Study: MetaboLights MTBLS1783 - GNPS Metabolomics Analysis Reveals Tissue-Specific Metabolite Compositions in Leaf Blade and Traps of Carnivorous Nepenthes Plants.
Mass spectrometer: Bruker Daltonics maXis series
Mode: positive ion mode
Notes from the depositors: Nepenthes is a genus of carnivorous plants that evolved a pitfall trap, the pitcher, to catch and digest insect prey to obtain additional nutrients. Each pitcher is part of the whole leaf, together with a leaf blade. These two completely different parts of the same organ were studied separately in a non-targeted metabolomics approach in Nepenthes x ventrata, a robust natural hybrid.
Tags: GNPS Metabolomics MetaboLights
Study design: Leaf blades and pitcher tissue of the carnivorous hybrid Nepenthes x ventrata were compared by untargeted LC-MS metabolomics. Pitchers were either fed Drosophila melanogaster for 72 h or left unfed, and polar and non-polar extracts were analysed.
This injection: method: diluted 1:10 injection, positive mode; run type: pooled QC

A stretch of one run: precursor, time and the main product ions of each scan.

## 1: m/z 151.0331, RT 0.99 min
(63.038,6%) (66.019,8%) (68.979,7%) (82.014,15%) (82.041,6%) (86.993,21%) (87.994,9%) (96.986,8%) (100.025,36%) (102.040,6%)
(105.003,41%) (110.008,11%) (112.006,7%) (118.035,100%) (123.014,38%) (124.014,21%) (125.017,6%) (128.019,40%) (129.020,12%) (146.030,68%)
(147.031,10%) (148.028,8%)

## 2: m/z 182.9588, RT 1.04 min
(56.943,20%) (68.981,9%) (72.937,8%) (90.946,15%) (97.943,9%) (97.969,100%) (99.949,11%) (100.946,11%) (108.957,8%) (111.869,9%)
(112.955,10%) (113.964,45%) (115.980,30%) (131.975,99%) (132.977,8%) (149.981,7%) (150.987,8%) (154.960,14%) (158.969,7%) (159.968,25%)
(162.995,21%) (176.987,8%)

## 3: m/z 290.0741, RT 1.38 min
(45.033,14%) (69.034,14%) (97.026,22%) (98.975,34%) (101.009,17%) (110.914,17%) (110.975,25%) (116.987,27%) (127.041,15%) (135.029,16%)
(146.026,18%) (149.032,18%) (154.040,15%) (155.027,24%) (162.048,21%) (165.042,14%) (167.029,16%) (174.047,16%) (177.044,17%) (182.033,20%)
(191.037,39%) (200.044,100%)

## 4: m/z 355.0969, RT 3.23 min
(185.042,32%) (192.040,40%) (193.048,100%) (194.060,22%) (210.890,26%) (324.083,17%) (342.808,38%)

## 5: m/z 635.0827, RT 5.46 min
(123.045,9%) (204.982,14%) (218.974,9%) (287.004,12%) (300.983,12%) (301.995,12%) (315.990,10%) (317.009,15%) (319.010,11%) (326.997,13%)
(343.996,100%) (345.004,40%) (347.005,20%) (363.019,14%) (364.029,15%) (465.021,10%) (481.022,12%) (482.028,13%) (483.037,25%) (484.046,12%)
(497.060,24%) (502.052,16%)

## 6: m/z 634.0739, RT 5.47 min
(123.047,12%) (163.039,12%) (204.973,17%) (237.955,16%) (256.969,12%) (299.002,11%) (301.984,16%) (317.005,23%) (319.012,14%) (334.191,14%)
(343.009,19%) (343.999,100%) (345.002,53%) (346.011,19%) (357.008,12%) (362.051,12%) (375.012,12%) (465.019,10%) (480.029,10%) (482.030,26%)
(483.033,17%) (500.039,15%)

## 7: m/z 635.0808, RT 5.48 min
(204.972,16%) (206.988,9%) (222.981,11%) (223.975,8%) (277.009,11%) (283.980,10%) (298.996,9%) (314.999,10%) (330.013,9%) (340.009,9%)
(343.996,100%) (344.111,10%) (345.004,40%) (346.001,18%) (356.999,10%) (371.022,11%) (482.031,48%) (483.041,25%) (497.056,8%) (499.039,9%)
(500.042,12%) (509.045,12%)

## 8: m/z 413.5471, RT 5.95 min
(123.043,23%) (124.047,9%) (130.917,8%) (139.034,8%) (151.039,9%) (153.018,100%) (161.060,15%) (163.036,7%) (173.130,11%) (182.970,12%)
(204.976,19%) (208.976,12%) (218.754,7%) (224.948,8%) (244.967,6%) (260.983,10%) (293.014,7%) (302.957,11%) (320.966,12%) (329.988,8%)
(359.035,9%) (372.988,9%)

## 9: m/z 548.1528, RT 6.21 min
(64.017,6%) (85.028,9%) (98.032,6%) (110.011,7%) (127.038,16%) (141.019,7%) (145.048,7%) (148.989,7%) (161.203,7%) (191.067,6%)
(227.000,11%) (228.009,6%) (229.016,32%) (247.029,6%) (277.057,12%) (284.024,8%) (291.068,11%) (303.016,6%) (372.097,100%) (373.101,14%)
(392.081,7%) (409.072,9%)

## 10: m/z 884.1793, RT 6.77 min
(139.037,13%) (153.018,100%) (154.021,7%) (158.943,10%) (245.046,9%) (259.061,21%) (271.060,45%) (272.070,13%) (273.079,8%) (283.064,10%)
(284.070,7%) (287.050,14%) (296.946,8%) (299.051,15%) (300.065,8%) (345.066,8%) (393.099,9%) (394.099,12%) (409.091,29%) (543.137,9%)
(563.127,13%) (727.007,8%)

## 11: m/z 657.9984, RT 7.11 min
(137.023,7%) (255.033,5%) (300.975,7%) (303.050,9%) (345.984,7%) (374.970,11%) (376.986,8%) (388.965,6%) (393.003,9%) (477.978,6%)
(509.981,6%) (570.983,5%) (658.004,100%)

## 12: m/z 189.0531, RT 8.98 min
(55.018,11%) (65.039,24%) (89.038,61%) (91.055,12%) (93.029,9%) (105.070,9%) (115.054,75%) (116.060,17%) (121.029,100%) (121.060,14%)
(122.033,15%) (133.063,16%) (143.047,21%) (147.044,23%) (155.062,9%) (161.059,84%) (162.061,16%) (171.059,22%) (172.050,10%) (173.062,14%)
(178.108,10%) (189.052,75%)

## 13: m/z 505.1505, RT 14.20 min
(84.996,11%) (181.050,7%) (263.767,7%) (300.086,9%) (315.100,8%) (343.097,100%) (344.103,35%) (344.159,5%) (383.768,6%) (420.183,8%)
(435.017,8%) (447.159,6%) (473.239,8%)

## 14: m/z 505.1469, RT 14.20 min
(117.961,7%) (241.824,6%) (297.095,5%) (315.108,8%) (330.076,4%) (343.097,100%) (344.100,30%) (345.105,15%) (425.907,6%) (505.150,6%)

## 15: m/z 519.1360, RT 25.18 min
(73.047,18%) (91.058,11%) (147.064,31%) (149.042,27%) (150.049,11%) (167.056,12%) (169.055,12%) (204.107,10%) (221.085,23%) (223.063,40%)
(267.991,12%) (281.052,100%) (281.123,16%) (282.057,28%) (299.060,43%) (300.063,17%) (324.989,10%) (326.969,15%) (360.029,11%) (415.042,21%)
(416.035,19%) (517.378,10%)

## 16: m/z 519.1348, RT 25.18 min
(73.047,72%) (91.055,22%) (147.068,23%) (148.065,20%) (149.044,54%) (150.047,14%) (151.024,14%) (207.034,15%) (265.020,23%) (266.022,14%)
(281.050,100%) (282.051,28%) (299.062,25%) (299.213,13%) (300.064,16%) (326.971,13%) (344.979,27%) (345.006,13%) (359.029,15%) (415.036,43%)
(416.043,13%) (503.109,15%)

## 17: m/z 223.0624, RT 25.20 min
(56.965,26%) (65.940,22%) (73.047,27%) (109.012,26%) (115.001,25%) (118.996,29%) (137.966,24%) (141.932,26%) (155.976,48%) (162.890,34%)
(165.093,23%) (165.981,29%) (167.154,23%) (169.954,23%) (174.970,22%) (177.956,67%) (182.959,32%) (190.998,100%) (200.977,44%) (207.033,71%)
(208.034,23%) (209.027,35%)

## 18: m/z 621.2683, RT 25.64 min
(161.869,6%) (262.231,6%) (412.335,6%) (446.217,6%) (447.214,6%) (460.183,9%) (462.235,6%) (473.196,17%) (474.201,9%) (474.234,7%)
(475.212,26%) (476.215,9%) (478.211,7%) (519.198,8%) (520.246,7%) (533.264,12%) (546.227,7%) (561.253,77%) (562.251,17%) (563.270,16%)
(593.269,9%) (621.271,100%)

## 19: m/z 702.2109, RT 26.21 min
(73.047,19%) (91.057,33%) (149.045,21%) (207.034,21%) (223.064,59%) (225.044,37%) (267.001,32%) (281.050,72%) (285.012,28%) (297.084,27%)
(298.089,15%) (299.064,39%) (342.016,17%) (355.068,54%) (356.070,37%) (357.069,23%) (359.031,37%) (371.102,100%) (372.100,30%) (373.095,30%)
(429.093,15%) (445.123,39%)

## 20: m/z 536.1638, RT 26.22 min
(73.047,46%) (91.058,11%) (147.065,54%) (148.071,10%) (149.045,32%) (167.055,17%) (207.034,8%) (221.084,14%) (223.065,9%) (265.019,16%)
(281.052,100%) (282.049,20%) (283.048,11%) (299.062,33%) (326.965,19%) (341.018,10%) (415.040,9%) (416.036,8%) (503.107,28%) (504.111,17%)
(505.103,14%) (519.135,18%)

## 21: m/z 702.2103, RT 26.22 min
(73.047,30%) (207.032,15%) (223.063,72%) (224.065,19%) (225.045,16%) (266.999,25%) (281.052,50%) (285.010,20%) (286.013,14%) (297.082,22%)
(299.061,25%) (341.020,27%) (355.067,43%) (356.071,13%) (357.068,16%) (371.101,100%) (372.106,34%) (373.097,15%) (429.087,38%) (445.122,28%)
(446.124,13%) (447.118,13%)

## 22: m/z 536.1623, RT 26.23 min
(73.047,48%) (91.057,29%) (147.065,67%) (149.045,19%) (167.057,15%) (221.084,14%) (225.044,9%) (267.000,12%) (281.052,100%) (282.052,14%)
(283.054,10%) (299.063,40%) (300.065,14%) (326.967,31%) (344.975,11%) (359.029,12%) (415.035,16%) (417.042,9%) (503.105,25%) (504.101,10%)
(505.100,10%) (519.138,10%)

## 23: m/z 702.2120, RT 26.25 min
(73.047,44%) (91.059,25%) (147.065,32%) (149.045,26%) (223.063,91%) (225.043,38%) (267.000,48%) (281.052,44%) (282.051,21%) (285.010,20%)
(297.086,34%) (299.062,27%) (341.019,26%) (342.020,22%) (355.070,100%) (356.070,36%) (371.101,95%) (372.103,34%) (373.099,24%) (429.089,31%)
(445.119,50%) (446.121,22%)

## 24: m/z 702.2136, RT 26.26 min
(73.047,56%) (91.057,21%) (147.065,14%) (149.045,21%) (167.055,22%) (207.033,14%) (223.063,80%) (225.042,28%) (266.999,32%) (281.052,40%)
(285.008,15%) (297.081,20%) (299.063,39%) (341.017,20%) (355.069,52%) (356.067,15%) (359.030,14%) (371.102,100%) (372.104,30%) (373.097,21%)
(429.089,29%) (445.118,50%)

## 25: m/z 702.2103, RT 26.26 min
(73.047,48%) (91.056,19%) (147.065,19%) (149.043,21%) (167.055,16%) (223.065,75%) (225.043,18%) (266.999,29%) (281.051,64%) (282.052,21%)
(285.010,31%) (297.082,30%) (299.059,29%) (341.019,30%) (355.071,75%) (357.068,18%) (371.102,100%) (372.101,36%) (373.101,20%) (429.089,35%)
(445.120,54%) (446.122,21%)

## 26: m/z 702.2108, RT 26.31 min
(73.046,70%) (147.064,15%) (149.045,25%) (167.054,18%) (207.033,20%) (223.063,100%) (225.042,29%) (267.001,35%) (281.051,72%) (285.011,26%)
(297.083,21%) (299.063,25%) (341.018,40%) (355.070,69%) (356.073,20%) (357.069,18%) (359.029,22%) (371.102,78%) (372.101,28%) (373.102,15%)
(429.087,23%) (445.120,42%)

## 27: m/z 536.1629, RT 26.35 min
(73.046,35%) (91.057,20%) (147.065,48%) (149.045,32%) (167.056,28%) (221.085,12%) (223.064,8%) (265.020,9%) (281.052,100%) (282.052,26%)
(283.047,13%) (299.062,50%) (300.060,13%) (301.060,10%) (326.965,13%) (341.017,8%) (359.029,7%) (415.034,20%) (503.106,29%) (504.106,16%)
(519.142,15%) (536.171,11%)

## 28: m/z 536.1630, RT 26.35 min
(73.047,44%) (91.057,10%) (147.066,49%) (148.067,11%) (149.044,51%) (167.056,19%) (207.033,8%) (221.086,9%) (223.063,8%) (225.042,8%)
(281.051,100%) (282.052,25%) (283.050,15%) (299.061,47%) (300.063,23%) (301.057,10%) (326.963,19%) (415.035,21%) (503.107,36%) (504.111,11%)
(505.111,10%) (519.136,14%)

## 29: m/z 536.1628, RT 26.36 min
(73.046,44%) (91.058,12%) (147.065,57%) (149.044,39%) (167.055,16%) (221.084,20%) (225.044,7%) (265.019,9%) (281.051,100%) (282.052,25%)
(283.046,11%) (299.062,48%) (300.063,8%) (301.058,7%) (326.965,19%) (341.018,8%) (415.038,10%) (503.106,28%) (504.112,8%) (505.107,11%)
(519.138,10%) (536.166,8%)

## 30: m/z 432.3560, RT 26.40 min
(95.085,2%) (111.045,2%) (122.073,2%) (123.081,5%) (150.068,5%) (151.075,100%) (152.079,10%) (167.069,3%) (177.090,6%) (191.107,11%)
(205.123,6%) (432.359,20%)

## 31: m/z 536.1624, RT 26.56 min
(73.047,57%) (91.057,17%) (147.066,52%) (149.045,41%) (167.055,31%) (207.033,9%) (221.083,14%) (265.020,8%) (281.051,100%) (282.052,19%)
(283.048,11%) (299.062,41%) (300.062,13%) (326.965,18%) (341.020,7%) (415.040,16%) (503.109,37%) (504.107,17%) (505.107,8%) (519.140,12%)
(520.143,9%) (536.166,9%)

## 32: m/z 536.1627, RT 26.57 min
(73.047,47%) (91.058,13%) (147.066,52%) (149.045,43%) (167.056,30%) (207.031,9%) (221.085,10%) (225.044,9%) (265.020,11%) (281.052,100%)
(282.052,17%) (283.051,11%) (299.061,52%) (300.062,11%) (301.058,9%) (326.970,15%) (415.035,18%) (503.107,28%) (504.110,9%) (505.105,10%)
(519.138,12%) (536.167,7%)

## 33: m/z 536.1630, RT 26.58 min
(73.046,65%) (91.057,16%) (147.066,52%) (148.065,9%) (149.044,38%) (167.056,23%) (221.084,8%) (225.043,12%) (265.019,11%) (281.051,100%)
(282.054,20%) (283.050,12%) (299.062,61%) (300.063,19%) (326.965,16%) (344.976,10%) (415.037,16%) (503.107,38%) (504.107,20%) (505.104,11%)
(519.145,9%) (536.167,7%)

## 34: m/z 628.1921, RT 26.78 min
(73.048,33%) (91.057,20%) (149.045,14%) (167.060,10%) (207.032,29%) (223.065,86%) (224.065,12%) (225.044,15%) (266.998,44%) (267.996,14%)
(281.051,42%) (285.007,19%) (297.084,30%) (299.065,26%) (355.071,52%) (356.070,19%) (371.100,100%) (372.104,22%) (373.099,16%) (445.122,32%)
(446.121,17%) (577.121,10%)

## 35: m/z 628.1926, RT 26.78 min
(73.047,66%) (91.056,20%) (149.047,23%) (207.035,19%) (223.064,78%) (224.065,18%) (225.040,28%) (267.001,28%) (281.051,51%) (282.053,25%)
(285.011,14%) (297.082,30%) (299.059,27%) (301.066,12%) (341.023,25%) (355.070,38%) (356.074,15%) (357.075,13%) (371.101,100%) (372.100,33%)
(373.099,17%) (429.089,12%)

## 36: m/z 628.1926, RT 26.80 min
(73.047,43%) (91.059,10%) (167.054,9%) (207.032,17%) (223.064,54%) (224.063,17%) (225.043,21%) (266.999,33%) (267.998,10%) (281.051,38%)
(282.053,10%) (285.013,10%) (297.084,21%) (299.060,23%) (300.064,11%) (341.015,9%) (355.071,38%) (356.071,20%) (371.101,100%) (372.102,35%)
(373.097,20%) (445.121,19%)

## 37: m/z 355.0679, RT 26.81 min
(59.049,5%) (61.013,5%) (73.047,100%) (74.047,4%) (91.057,13%) (91.067,10%) (116.986,5%) (225.007,4%) (240.988,5%) (250.967,12%)
(265.026,5%) (267.001,13%) (268.001,13%) (268.242,4%) (268.980,13%) (278.966,5%) (280.975,4%) (281.304,4%) (285.012,23%) (304.007,5%)
(322.885,4%) (355.068,22%)

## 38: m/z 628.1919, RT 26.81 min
(73.046,53%) (91.058,15%) (149.044,15%) (207.033,34%) (223.064,93%) (224.065,12%) (225.043,32%) (266.998,68%) (268.002,12%) (281.050,60%)
(282.051,17%) (285.010,26%) (297.081,18%) (299.061,35%) (341.016,12%) (355.070,41%) (356.073,15%) (357.064,11%) (371.102,100%) (372.102,41%)
(373.097,16%) (445.120,24%)

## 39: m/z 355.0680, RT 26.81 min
(57.070,5%) (73.047,100%) (84.085,5%) (91.057,16%) (92.055,9%) (97.049,6%) (111.040,9%) (115.088,6%) (119.052,5%) (123.080,7%)
(211.010,7%) (236.962,6%) (248.990,5%) (250.967,23%) (251.970,14%) (261.023,14%) (266.721,7%) (267.003,25%) (268.979,8%) (268.997,9%)
(285.011,15%) (355.070,38%)

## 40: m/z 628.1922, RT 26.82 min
(73.046,47%) (91.057,15%) (147.066,16%) (207.033,31%) (223.063,67%) (224.063,12%) (225.044,18%) (266.999,32%) (281.052,52%) (282.053,22%)
(285.009,33%) (297.081,11%) (299.062,24%) (341.016,10%) (355.069,56%) (356.071,18%) (357.069,12%) (359.028,9%) (371.101,100%) (372.100,29%)
(373.097,18%) (445.122,21%)

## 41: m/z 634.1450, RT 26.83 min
(74.050,14%) (95.086,12%) (147.062,10%) (158.990,10%) (207.032,9%) (223.071,9%) (225.042,19%) (225.064,12%) (285.052,11%) (299.077,20%)
(342.022,9%) (355.067,10%) (357.064,11%) (358.065,19%) (359.070,10%) (372.098,16%) (373.110,10%) (374.097,12%) (449.130,15%) (489.409,15%)
(590.980,10%) (634.150,100%)

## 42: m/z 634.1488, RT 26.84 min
(74.048,10%) (148.068,11%) (207.036,16%) (209.029,10%) (223.059,15%) (223.113,13%) (224.063,11%) (267.027,13%) (268.997,21%) (282.047,12%)
(285.012,21%) (287.010,10%) (288.007,14%) (357.072,17%) (358.074,15%) (373.100,15%) (374.099,22%) (376.098,11%) (386.907,13%) (596.863,12%)
(618.434,10%) (634.153,100%)

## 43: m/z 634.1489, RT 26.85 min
(73.027,14%) (73.047,14%) (74.045,11%) (150.046,21%) (162.795,17%) (167.074,12%) (208.190,14%) (209.036,12%) (223.067,27%) (224.062,23%)
(226.044,18%) (285.051,12%) (287.007,14%) (298.079,11%) (303.055,14%) (351.242,12%) (357.077,18%) (372.095,12%) (373.101,18%) (374.099,16%)
(375.102,15%) (634.152,100%)

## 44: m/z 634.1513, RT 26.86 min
(73.047,20%) (75.046,15%) (85.098,19%) (89.062,24%) (110.105,15%) (147.125,15%) (152.044,28%) (181.047,16%) (223.064,16%) (225.062,14%)
(267.014,14%) (267.037,19%) (269.006,24%) (283.044,28%) (285.005,15%) (335.288,14%) (375.090,33%) (376.100,21%) (397.056,16%) (563.480,27%)
(572.990,15%) (634.149,100%)

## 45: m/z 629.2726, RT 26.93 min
(73.046,5%) (81.067,4%) (85.108,5%) (149.042,8%) (153.111,4%) (167.056,4%) (173.116,4%) (207.035,5%) (223.067,7%) (224.063,5%)
(267.001,7%) (268.980,4%) (281.052,6%) (339.038,4%) (355.072,6%) (356.070,6%) (371.099,16%) (429.099,7%) (445.122,9%) (470.203,4%)
(577.308,4%) (629.277,100%)

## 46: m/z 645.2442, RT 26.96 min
(77.011,8%) (85.101,8%) (89.058,19%) (125.094,7%) (127.110,10%) (227.196,8%) (243.100,8%) (277.176,7%) (287.255,8%) (333.314,8%)
(460.283,10%) (563.216,5%) (588.505,8%) (627.409,6%) (645.248,100%)
